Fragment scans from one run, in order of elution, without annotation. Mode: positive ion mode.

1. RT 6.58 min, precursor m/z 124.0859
strong (>30%): 124.087
medium (5-30%): 124.036 123.078

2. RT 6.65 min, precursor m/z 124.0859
strong (>30%): 124.085
medium (5-30%): 81.934

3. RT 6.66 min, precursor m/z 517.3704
strong (>30%): 517.367
medium (5-30%): 475.161 337.722
weak (<5%): 483.280 164.928

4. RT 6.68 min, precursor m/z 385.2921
strong (>30%): 385.291
medium (5-30%): 382.992 345.059 273.056 109.098
weak (<5%): 341.078 327.220 322.216 311.014 283.248 228.973 219.135 137.153

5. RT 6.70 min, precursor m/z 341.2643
strong (>30%): 341.262
medium (5-30%): 339.247 339.209 339.153 334.778 307.260 304.312 285.198
weak (<5%): 305.165

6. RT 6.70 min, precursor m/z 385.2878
strong (>30%): 385.292
medium (5-30%): 325.177 144.062 123.116 107.065 85.101

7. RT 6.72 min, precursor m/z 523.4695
strong (>30%): 523.469
medium (5-30%): 506.180 497.952 461.417 318.254 294.054 237.155 237.102 207.217 197.231
weak (<5%): 496.272

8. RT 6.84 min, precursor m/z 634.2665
strong (>30%): 634.266 311.293
medium (5-30%): 531.224 510.281 509.265 417.032 349.193 315.093 312.298 219.104 186.122 167.139 93.067
weak (<5%): 212.075

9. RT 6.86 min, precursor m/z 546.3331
strong (>30%): 487.296 375.168 263.044
medium (5-30%): 544.294 489.311 488.303 487.223 431.239 416.197 377.156 376.178 320.109 319.107 264.026
weak (<5%): 543.345 509.283 505.274 459.992 432.236

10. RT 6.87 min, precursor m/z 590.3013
strong (>30%): 590.304 531.251 510.337 312.301 311.293
medium (5-30%): 587.235 533.278 532.294 531.198 512.345 511.297 465.748 313.292 311.246 311.191 244.087 241.992

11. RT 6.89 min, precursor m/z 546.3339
strong (>30%): 487.290 432.234 375.166 263.041
medium (5-30%): 523.281 509.278 509.220 489.314 488.295 487.403 459.344 441.430 433.242 431.228 376.169 375.093 319.107 264.052 213.097
weak (<5%): 491.546

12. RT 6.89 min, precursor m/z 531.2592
strong (>30%): 531.260
medium (5-30%): 528.312 488.305 488.274 487.305 454.345 432.236 431.247 375.176 325.222 292.895
weak (<5%): 516.248

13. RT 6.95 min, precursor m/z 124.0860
strong (>30%): 124.087
medium (5-30%): 124.036

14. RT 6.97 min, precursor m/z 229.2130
strong (>30%): 229.212
medium (5-30%): 188.978 103.077 99.072 97.106 90.066 89.059

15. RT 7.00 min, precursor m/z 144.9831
strong (>30%): 144.980
medium (5-30%): 131.958 128.077 122.968 121.965

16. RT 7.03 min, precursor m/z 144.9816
strong (>30%): 144.980 121.964
medium (5-30%): 131.955 129.962 121.995
weak (<5%): 121.940

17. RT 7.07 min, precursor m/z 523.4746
strong (>30%): 413.910 356.852 319.175 251.166 216.920 109.105

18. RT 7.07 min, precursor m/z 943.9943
strong (>30%): 943.991
medium (5-30%): 941.331 940.507 903.450 875.468 859.392 845.277 798.423 772.984 755.342 696.908 566.525 410.938 309.895
weak (<5%): 661.646

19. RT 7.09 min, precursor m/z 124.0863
strong (>30%): 124.086
medium (5-30%): 116.969

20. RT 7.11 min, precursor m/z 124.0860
strong (>30%): 124.084
medium (5-30%): 112.039

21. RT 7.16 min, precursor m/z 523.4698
strong (>30%): 523.473
medium (5-30%): 520.258 507.434 488.217 437.297 410.158 407.101 393.029 311.297 296.848 164.937

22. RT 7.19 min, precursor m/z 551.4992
strong (>30%): 540.195 413.030 386.285 353.271 319.937 263.237 229.138 151.151 109.101 95.082
medium (5-30%): 403.790

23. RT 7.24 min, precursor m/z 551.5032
strong (>30%): 551.498
medium (5-30%): 549.245 515.285 488.297 319.945 291.199 253.250 229.914 225.213 218.930 178.058 175.982 172.978 109.102 109.088 98.103
weak (<5%): 445.290 441.433 329.174 291.239 83.087

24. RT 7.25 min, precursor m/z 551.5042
strong (>30%): 551.508
medium (5-30%): 387.252 350.068 323.149 321.829 299.265 289.204 285.786 150.968 137.130 124.118
weak (<5%): 548.487

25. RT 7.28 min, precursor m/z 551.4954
strong (>30%): 551.499
medium (5-30%): 507.768 283.254 258.889 253.252 245.106 151.137 139.144 123.116 109.098 85.098
weak (<5%): 509.277 495.326 351.169 319.841

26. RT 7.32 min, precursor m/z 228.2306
strong (>30%): 228.230
medium (5-30%): 99.096

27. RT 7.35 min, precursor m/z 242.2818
strong (>30%): 242.285
medium (5-30%): 155.060

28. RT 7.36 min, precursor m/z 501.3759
strong (>30%): 501.372
medium (5-30%): 457.176 362.916 329.171 283.267 179.127
weak (<5%): 197.042

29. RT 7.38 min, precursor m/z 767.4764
strong (>30%): 767.488 198.976
medium (5-30%): 765.807 765.402 593.554 579.553 539.984 507.258 452.230 434.911 423.179 351.343 351.142 315.220 253.055 252.122
weak (<5%): 761.488 452.749

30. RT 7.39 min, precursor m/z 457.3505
strong (>30%): 457.345
medium (5-30%): 399.814 321.942 256.878

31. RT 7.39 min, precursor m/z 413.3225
strong (>30%): 413.319
medium (5-30%): 352.654 318.818 311.292 301.098 299.244 262.887 136.074

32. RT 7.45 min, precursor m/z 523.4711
strong (>30%): 523.467
medium (5-30%): 521.226 503.174 304.102 264.976 248.127 226.213 191.061 123.114 109.101
weak (<5%): 407.303

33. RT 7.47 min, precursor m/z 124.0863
strong (>30%): 124.086
medium (5-30%): 124.024 123.960
weak (<5%): 124.112

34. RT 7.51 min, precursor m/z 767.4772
strong (>30%): 767.473 198.975
medium (5-30%): 749.448 720.516 711.405 693.462 684.938 593.482 581.011 526.283 525.245 503.270 326.897 316.220 216.986 200.837
weak (<5%): 229.991

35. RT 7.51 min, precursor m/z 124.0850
strong (>30%): 124.087
medium (5-30%): 116.964

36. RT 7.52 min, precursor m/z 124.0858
strong (>30%): 124.085
medium (5-30%): 124.037

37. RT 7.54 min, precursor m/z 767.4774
strong (>30%): 767.475
medium (5-30%): 693.416 593.554 526.263 525.276 401.162 384.923 375.783 334.804 279.125 257.021 217.986 211.096 198.970 197.930 176.995 145.088
weak (<5%): 497.215 483.134 480.236 423.198

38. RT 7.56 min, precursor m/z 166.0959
strong (>30%): 166.095
medium (5-30%): 125.111 124.086 106.039 80.945

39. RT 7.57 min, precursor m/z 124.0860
strong (>30%): 124.083
weak (<5%): 115.960

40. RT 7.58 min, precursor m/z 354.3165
strong (>30%): 354.317 332.315 331.302 313.294
medium (5-30%): 338.292 333.234 331.231 314.290 314.199 303.268 279.278 267.271 97.100 90.977 90.052

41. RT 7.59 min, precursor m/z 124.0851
strong (>30%): 124.086
weak (<5%): 124.320 124.224

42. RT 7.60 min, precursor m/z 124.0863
strong (>30%): 124.084
medium (5-30%): 124.039 123.965

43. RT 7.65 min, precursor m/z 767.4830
strong (>30%): 767.482
medium (5-30%): 723.378 655.249 594.542 579.492 537.493 524.955 497.224 475.227 465.389 451.239 429.212 419.242 371.232 328.283 315.190 311.127 287.183 248.011 216.982 198.974
weak (<5%): 593.539 511.312 499.233 437.164 424.181 226.955

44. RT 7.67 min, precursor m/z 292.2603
strong (>30%): 292.257
medium (5-30%): 227.951

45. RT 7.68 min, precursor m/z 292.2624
strong (>30%): 290.153 275.138 163.039

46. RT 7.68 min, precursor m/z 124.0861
strong (>30%): 124.085
medium (5-30%): 124.038

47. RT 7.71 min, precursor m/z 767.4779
strong (>30%): 767.476 198.974
medium (5-30%): 764.595 749.451 741.199 593.559 560.816 525.254 504.275 501.231 425.141 423.190 400.283 393.033 343.014 287.185 176.991 175.948
weak (<5%): 199.970

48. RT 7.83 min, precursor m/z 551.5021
strong (>30%): 551.502
medium (5-30%): 190.966 151.145 123.119 109.106 95.085
weak (<5%): 549.737 549.332 430.957 381.299 346.955 296.270 225.211 207.213 180.188 95.129

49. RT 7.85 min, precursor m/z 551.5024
strong (>30%): 551.502
medium (5-30%): 429.309 412.190 381.297 207.026 109.083 95.085
weak (<5%): 549.415 462.231 381.377 165.167

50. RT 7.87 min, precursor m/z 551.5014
strong (>30%): 551.500
medium (5-30%): 548.346 381.303 373.201 367.827 239.126 235.241 207.208 137.115 127.143 111.114
weak (<5%): 546.274 545.917 338.168

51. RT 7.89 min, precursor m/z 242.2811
strong (>30%): 242.282
medium (5-30%): 184.888

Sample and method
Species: Staphylococcus aureus
Instrument: maXis
Extract: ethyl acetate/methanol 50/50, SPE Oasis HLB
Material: bacterial isolate extract
Clinical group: atopic dermatitis
Title: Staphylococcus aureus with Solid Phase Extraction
